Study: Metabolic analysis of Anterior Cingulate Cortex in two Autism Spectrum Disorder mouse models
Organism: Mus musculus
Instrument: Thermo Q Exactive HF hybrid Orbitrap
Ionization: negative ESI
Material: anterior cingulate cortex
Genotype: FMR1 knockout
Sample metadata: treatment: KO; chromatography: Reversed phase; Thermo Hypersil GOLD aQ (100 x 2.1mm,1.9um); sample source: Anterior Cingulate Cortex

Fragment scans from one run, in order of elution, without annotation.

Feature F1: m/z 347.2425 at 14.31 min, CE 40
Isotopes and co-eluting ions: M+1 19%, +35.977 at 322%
59.014 (711) / 79.915 (267) / 80.966 (479) / 82.961 (1000) / 142.925 (346) / 302.274 (729) / 302.315 (483)

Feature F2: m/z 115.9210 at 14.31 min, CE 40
99.926 (396) / 100.926 (12) / 115.921 (1000)

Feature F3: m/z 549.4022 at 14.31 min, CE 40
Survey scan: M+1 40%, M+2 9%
142.925 (60) / 227.202 (1000) / 302.298 (14) / 321.194 (17) / 549.405 (38)

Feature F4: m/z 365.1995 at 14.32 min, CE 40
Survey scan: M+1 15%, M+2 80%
60.016 (85) / 120.977 (1000) / 138.988 (158) / 302.300 (104) / 365.199 (297)

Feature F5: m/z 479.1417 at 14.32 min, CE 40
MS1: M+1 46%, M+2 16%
115.921 (411) / 116.929 (937) / 130.945 (251) / 234.987 (230) / 253.217 (411) / 254.222 (354) / 317.290 (201) / 421.114 (242) / 435.133 (275) / 479.140 (1000)

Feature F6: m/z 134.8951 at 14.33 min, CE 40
99.926 (60) / 117.919 (8) / 120.978 (9) / 134.895 (1000)

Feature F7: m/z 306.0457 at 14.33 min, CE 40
118.142 (179) / 131.014 (344) / 174.025 (1000) / 175.021 (897) / 251.071 (187) / 273.910 (203) / 282.192 (179) / 288.035 (972) / 302.280 (279) / 306.049 (249)

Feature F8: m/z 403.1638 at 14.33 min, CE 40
59.014 (708) / 76.970 (282) / 115.922 (167) / 156.945 (260) / 227.202 (955) / 263.186 (143) / 302.280 (276) / 303.183 (370) / 321.192 (1000) / 403.162 (351)

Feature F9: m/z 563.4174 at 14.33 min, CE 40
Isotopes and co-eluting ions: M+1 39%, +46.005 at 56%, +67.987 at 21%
138.086 (157) / 142.926 (462) / 227.202 (1000) / 246.837 (151) / 287.800 (193) / 302.289 (400)

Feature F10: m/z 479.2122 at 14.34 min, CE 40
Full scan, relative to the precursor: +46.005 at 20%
102.958 (159) / 115.921 (234) / 116.929 (476) / 234.989 (166) / 254.222 (133) / 302.303 (281) / 405.124 (159) / 406.097 (152) / 435.134 (195) / 479.211 (1000)

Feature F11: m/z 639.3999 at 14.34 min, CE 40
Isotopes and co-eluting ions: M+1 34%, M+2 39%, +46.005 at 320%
53.061 (82) / 78.959 (115) / 103.062 (88) / 140.879 (89) / 257.225 (80) / 363.150 (349) / 395.176 (1000) / 410.406 (98) / 639.394 (266)

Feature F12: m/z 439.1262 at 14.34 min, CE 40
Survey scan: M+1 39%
99.926 (737) / 115.921 (74) / 183.012 (96) / 197.029 (61) / 218.976 (82) / 232.991 (85) / 302.293 (93) / 353.179 (52) / 375.163 (271) / 439.126 (1000)

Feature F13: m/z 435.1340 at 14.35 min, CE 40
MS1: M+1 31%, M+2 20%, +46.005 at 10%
79.951 (98) / 166.993 (90) / 234.223 (84) / 236.863 (95) / 237.870 (311) / 265.939 (227) / 405.123 (152) / 423.066 (97) / 435.133 (1000)

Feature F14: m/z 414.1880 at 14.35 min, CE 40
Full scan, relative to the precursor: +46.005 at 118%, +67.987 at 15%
154.948 (260) / 155.947 (127) / 168.964 (1000) / 169.964 (485) / 186.973 (65) / 302.296 (87) / 359.889 (37) / 382.162 (59) / 396.181 (51) / 414.188 (210)

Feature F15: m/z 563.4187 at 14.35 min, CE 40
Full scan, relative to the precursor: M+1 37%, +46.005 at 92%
68.077 (294) / 88.981 (260) / 108.064 (302) / 142.925 (438) / 227.202 (540) / 302.283 (1000) / 326.091 (271) / 433.674 (284)

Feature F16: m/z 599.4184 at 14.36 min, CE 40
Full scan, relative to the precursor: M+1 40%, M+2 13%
90.090 (207) / 147.893 (196) / 242.770 (199) / 277.218 (1000) / 302.304 (617) / 452.364 (216) / 457.318 (200)

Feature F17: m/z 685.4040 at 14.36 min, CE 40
78.959 (1000) / 152.996 (191) / 155.903 (107) / 302.303 (137) / 314.956 (105) / 363.148 (292) / 365.131 (102) / 381.160 (771) / 625.190 (510) / 625.379 (360)

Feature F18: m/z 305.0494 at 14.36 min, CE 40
130.018 (273) / 173.029 (267) / 174.025 (1000) / 175.021 (363) / 287.040 (692) / 302.277 (294) / 302.312 (301) / 305.050 (265)

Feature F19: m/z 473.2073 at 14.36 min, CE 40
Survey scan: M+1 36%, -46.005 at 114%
168.964 (526) / 210.975 (550) / 228.929 (1000) / 228.982 (353) / 270.923 (373) / 344.921 (368) / 383.159 (439) / 423.113 (433) / 455.143 (416)

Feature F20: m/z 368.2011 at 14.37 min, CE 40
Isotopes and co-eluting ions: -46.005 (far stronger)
70.984 (821) / 93.592 (841) / 101.337 (842) / 114.279 (916) / 126.318 (871) / 275.937 (944) / 294.919 (1000)

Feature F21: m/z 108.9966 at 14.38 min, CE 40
60.975 (84) / 76.970 (1000) / 90.986 (81) / 94.981 (275) / 108.997 (332)

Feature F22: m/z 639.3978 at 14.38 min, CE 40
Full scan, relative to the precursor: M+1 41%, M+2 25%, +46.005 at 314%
191.948 (86) / 277.916 (96) / 302.302 (210) / 363.148 (451) / 379.146 (120) / 395.175 (1000) / 639.395 (248)

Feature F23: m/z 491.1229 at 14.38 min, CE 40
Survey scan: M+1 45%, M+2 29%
66.901 (147) / 142.925 (161) / 193.151 (147) / 265.114 (133) / 272.746 (170) / 277.919 (228) / 302.277 (470) / 302.320 (255) / 329.673 (174) / 491.123 (1000)

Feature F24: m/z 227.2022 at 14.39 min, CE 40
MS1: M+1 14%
56.800 (13) / 227.202 (1000)

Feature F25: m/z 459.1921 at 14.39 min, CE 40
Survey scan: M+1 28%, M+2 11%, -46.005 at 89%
154.948 (1000) / 203.788 (63) / 214.914 (218) / 270.924 (133) / 302.278 (103) / 302.311 (94) / 372.908 (69) / 399.170 (259) / 441.123 (65)

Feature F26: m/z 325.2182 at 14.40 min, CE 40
50.066 (146) / 101.138 (191) / 156.133 (162) / 183.013 (1000) / 236.980 (193) / 281.229 (193) / 302.307 (205) / 305.184 (173) / 325.221 (304)

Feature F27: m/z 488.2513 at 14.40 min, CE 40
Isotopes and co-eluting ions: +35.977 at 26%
65.032 (218) / 130.018 (383) / 131.014 (548) / 253.792 (204) / 268.214 (204) / 357.226 (388) / 362.941 (214) / 444.248 (342) / 475.367 (237) / 488.249 (1000)

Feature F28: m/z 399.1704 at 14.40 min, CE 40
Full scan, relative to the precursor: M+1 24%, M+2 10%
154.948 (1000) / 154.979 (14) / 172.958 (77) / 363.151 (16) / 365.131 (11) / 381.160 (34) / 383.139 (18) / 399.170 (98)

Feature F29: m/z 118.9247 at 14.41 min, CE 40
99.926 (18) / 101.924 (31) / 101.931 (7) / 118.925 (1000)

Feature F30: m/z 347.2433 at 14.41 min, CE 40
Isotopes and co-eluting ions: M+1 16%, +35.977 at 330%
59.014 (729) / 199.037 (338) / 302.267 (703) / 302.305 (1000) / 331.728 (369) / 342.185 (352) / 342.308 (335)

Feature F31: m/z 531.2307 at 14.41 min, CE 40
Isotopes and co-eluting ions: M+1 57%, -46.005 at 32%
151.124 (282) / 180.200 (276) / 258.169 (318) / 302.305 (1000) / 318.141 (312)

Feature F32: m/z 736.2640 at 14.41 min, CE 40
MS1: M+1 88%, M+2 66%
78.959 (1000) / 231.821 (229) / 302.276 (711) / 417.193 (256) / 538.082 (228) / 580.226 (279) / 736.257 (313)

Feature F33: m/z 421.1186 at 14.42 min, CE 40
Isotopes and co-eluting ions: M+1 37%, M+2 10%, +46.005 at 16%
233.912 (152) / 234.920 (115) / 236.862 (111) / 236.899 (72) / 237.870 (206) / 251.922 (245) / 261.944 (101) / 339.200 (118) / 406.096 (79) / 421.119 (1000)

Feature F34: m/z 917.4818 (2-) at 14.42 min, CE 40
126.056 (48) / 142.051 (26) / 154.051 (45) / 170.046 (20) / 290.089 (234) / 581.184 (28) / 888.643 (23) / 917.481 (1000) / 1544.871 (137) / 1545.879 (100)

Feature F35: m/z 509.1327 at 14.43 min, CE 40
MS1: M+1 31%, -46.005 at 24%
99.990 (99) / 116.929 (1000) / 129.913 (107) / 234.742 (109) / 302.285 (240)

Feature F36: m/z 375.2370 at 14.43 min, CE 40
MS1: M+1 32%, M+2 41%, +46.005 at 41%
62.010 (108) / 97.106 (98) / 99.926 (144) / 131.014 (1000) / 151.968 (97) / 190.982 (109) / 198.857 (127) / 281.200 (118) / 302.303 (254) / 345.156 (294)

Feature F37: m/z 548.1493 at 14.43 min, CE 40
74.990 (68) / 80.942 (66) / 134.994 (128) / 136.973 (141) / 141.929 (82) / 142.925 (218) / 287.151 (139) / 302.288 (349) / 303.182 (1000) / 304.184 (334)

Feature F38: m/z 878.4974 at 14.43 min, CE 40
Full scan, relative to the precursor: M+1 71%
67.904 (233) / 78.959 (1000) / 152.996 (534) / 243.749 (208) / 297.051 (262) / 463.227 (649) / 791.452 (395)

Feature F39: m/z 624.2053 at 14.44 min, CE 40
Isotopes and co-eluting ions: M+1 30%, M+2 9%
78.959 (1000) / 99.926 (118) / 115.921 (202) / 141.960 (116) / 152.996 (368) / 179.892 (216) / 196.895 (312) / 295.998 (115) / 606.200 (188) / 624.197 (178)

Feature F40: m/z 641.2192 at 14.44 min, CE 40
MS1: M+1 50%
78.959 (1000) / 140.012 (111) / 196.039 (599) / 214.049 (208) / 288.978 (155) / 302.281 (321) / 396.179 (144) / 397.176 (192) / 581.194 (144) / 641.213 (165)

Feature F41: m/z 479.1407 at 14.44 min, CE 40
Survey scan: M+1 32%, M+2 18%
78.959 (345) / 116.929 (720) / 234.989 (299) / 253.218 (1000) / 254.222 (692) / 302.282 (277) / 372.830 (179) / 421.118 (233) / 435.137 (326) / 479.139 (824)

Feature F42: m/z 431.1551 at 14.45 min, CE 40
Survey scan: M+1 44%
59.014 (209) / 102.078 (79) / 116.929 (1000) / 142.925 (755) / 160.936 (753) / 253.219 (249) / 254.221 (105) / 294.129 (94) / 343.140 (231) / 387.145 (192)

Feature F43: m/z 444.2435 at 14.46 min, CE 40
132.170 (64) / 153.139 (68) / 161.980 (65) / 222.111 (70) / 302.283 (188) / 339.129 (76) / 347.896 (67) / 361.658 (73) / 444.244 (1000)

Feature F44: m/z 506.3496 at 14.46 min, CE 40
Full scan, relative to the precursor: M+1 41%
59.014 (1000) / 87.962 (863) / 184.064 (940) / 387.192 (894) / 390.414 (789) / 443.341 (943)

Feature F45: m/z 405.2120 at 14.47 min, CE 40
152.839 (174) / 187.136 (224) / 200.190 (208) / 242.163 (186) / 302.285 (417) / 303.254 (183) / 323.190 (263) / 336.218 (180) / 391.197 (638) / 405.210 (1000)

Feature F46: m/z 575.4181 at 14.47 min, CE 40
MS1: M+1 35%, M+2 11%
253.218 (1000)

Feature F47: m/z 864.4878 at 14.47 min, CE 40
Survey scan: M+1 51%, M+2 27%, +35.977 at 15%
83.962 (14) / 183.013 (250) / 253.875 (10) / 302.278 (21) / 302.314 (11) / 339.201 (1000) / 339.301 (11) / 524.279 (16) / 548.044 (11) / 677.959 (12)

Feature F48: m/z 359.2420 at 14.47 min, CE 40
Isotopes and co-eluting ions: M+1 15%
62.009 (242) / 105.017 (1000) / 148.058 (297) / 172.962 (234) / 231.182 (273) / 253.218 (922) / 302.277 (895) / 335.324 (268)

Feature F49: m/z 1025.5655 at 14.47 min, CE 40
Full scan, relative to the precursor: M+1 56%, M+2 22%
78.959 (329) / 196.039 (131) / 283.244 (60) / 302.276 (105) / 302.311 (91) / 303.233 (410) / 327.234 (278) / 500.280 (646) / 524.195 (90) / 524.279 (1000)

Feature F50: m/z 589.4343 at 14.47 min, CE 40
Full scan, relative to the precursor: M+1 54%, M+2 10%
78.960 (175) / 152.996 (135) / 253.219 (1000) / 278.856 (127) / 302.305 (184) / 343.349 (104) / 569.529 (144)

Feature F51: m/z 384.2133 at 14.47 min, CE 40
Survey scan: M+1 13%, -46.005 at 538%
59.014 (1000) / 60.017 (107) / 61.018 (67) / 73.071 (33) / 104.110 (34) / 208.116 (38) / 302.279 (75) / 324.194 (87) / 372.827 (37) / 381.307 (44)

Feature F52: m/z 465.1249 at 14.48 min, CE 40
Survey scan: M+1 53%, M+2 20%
59.014 (106) / 99.926 (104) / 116.929 (859) / 142.926 (141) / 234.919 (130) / 237.871 (113) / 251.923 (218) / 261.946 (125) / 421.117 (596) / 465.126 (1000)

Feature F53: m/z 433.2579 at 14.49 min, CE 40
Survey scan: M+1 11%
65.058 (247) / 78.959 (376) / 81.875 (263) / 105.017 (293) / 152.996 (756) / 172.956 (327) / 253.218 (306) / 302.307 (1000) / 327.232 (387)

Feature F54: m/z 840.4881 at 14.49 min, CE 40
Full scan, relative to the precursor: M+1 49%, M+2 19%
59.014 (101) / 78.959 (42) / 130.824 (23) / 183.013 (253) / 255.234 (142) / 302.295 (81) / 303.233 (236) / 339.200 (1000) / 599.418 (26) / 766.546 (107)

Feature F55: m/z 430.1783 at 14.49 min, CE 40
59.014 (493) / 61.955 (111) / 116.929 (503) / 141.929 (141) / 142.925 (204) / 149.120 (112) / 160.936 (234) / 253.219 (726) / 343.141 (131) / 430.177 (1000)

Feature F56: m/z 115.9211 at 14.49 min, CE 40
99.926 (399) / 100.926 (13) / 115.921 (1000)

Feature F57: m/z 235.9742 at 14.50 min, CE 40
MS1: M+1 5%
59.014 (1000) / 60.017 (30) / 191.985 (72) / 208.951 (33) / 235.974 (51)

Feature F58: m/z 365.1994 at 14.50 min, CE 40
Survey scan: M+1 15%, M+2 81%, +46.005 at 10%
52.060 (63) / 120.977 (1000) / 138.988 (220) / 302.304 (103) / 365.201 (235)

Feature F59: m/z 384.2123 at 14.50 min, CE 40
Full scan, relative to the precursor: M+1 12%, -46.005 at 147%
59.014 (1000) / 60.017 (110) / 223.987 (33) / 235.976 (40) / 302.274 (82) / 302.313 (70) / 324.195 (76)

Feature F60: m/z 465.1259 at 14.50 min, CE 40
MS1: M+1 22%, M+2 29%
59.014 (110) / 99.926 (98) / 116.929 (771) / 142.925 (136) / 233.913 (143) / 234.919 (116) / 237.872 (129) / 251.923 (208) / 421.117 (545) / 465.126 (1000)
